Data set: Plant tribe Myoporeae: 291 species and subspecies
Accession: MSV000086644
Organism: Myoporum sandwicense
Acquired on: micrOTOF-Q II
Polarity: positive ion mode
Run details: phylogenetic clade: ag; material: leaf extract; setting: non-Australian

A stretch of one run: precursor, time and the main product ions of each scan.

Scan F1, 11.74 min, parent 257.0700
103.054 135
107.049 28
131.049 447
132.051 35
153.018 999
154.022 59
173.060 24

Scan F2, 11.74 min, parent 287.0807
133.065 102
137.061 35
153.019 999
154.021 63
161.060 438
162.062 40
242.057 41
270.055 65
271.056 38
285.075 328

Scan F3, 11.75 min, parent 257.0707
91.055 22
103.055 145
107.049 30
131.050 447
132.053 37
151.040 22
153.019 999
154.023 58
173.061 21

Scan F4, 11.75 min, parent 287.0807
133.065 110
137.059 37
153.019 999
154.023 62
161.060 489
162.064 45
242.057 45
270.054 65
271.058 26
285.076 422

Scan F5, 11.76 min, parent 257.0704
79.054 24
91.054 23
103.055 140
107.049 32
131.050 461
132.053 44
151.039 26
153.019 999
154.021 66
173.060 22

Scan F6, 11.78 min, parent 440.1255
91.055 999
92.058 120
153.019 499
195.026 122
229.060 49
231.063 100
259.060 709
287.054 569
288.055 134
305.065 629
306.065 134

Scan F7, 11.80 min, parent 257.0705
79.054 21
91.054 26
103.054 148
107.050 30
131.049 467
132.053 40
151.039 24
153.019 999
154.022 60
173.060 26

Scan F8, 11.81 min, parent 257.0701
91.054 25
103.055 145
107.049 32
131.050 419
132.053 32
151.039 28
153.019 999
154.022 62
173.060 25

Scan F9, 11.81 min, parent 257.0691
91.055 23
103.055 151
107.049 27
131.049 453
132.052 35
151.040 28
153.019 999
154.022 61
173.062 23

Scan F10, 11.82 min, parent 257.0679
103.054 133
107.050 32
131.049 456
132.053 36
151.039 27
153.019 999
154.022 58
173.060 24

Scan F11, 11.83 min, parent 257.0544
91.054 24
103.054 140
107.049 30
131.050 451
132.052 38
151.039 25
153.019 999
154.023 66
173.061 27

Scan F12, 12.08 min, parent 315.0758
149.022 358
153.018 802
154.021 85
199.076 757
200.077 133
227.071 999
228.071 112
228.113 52
255.064 310
255.138 53
256.080 55
273.077 116
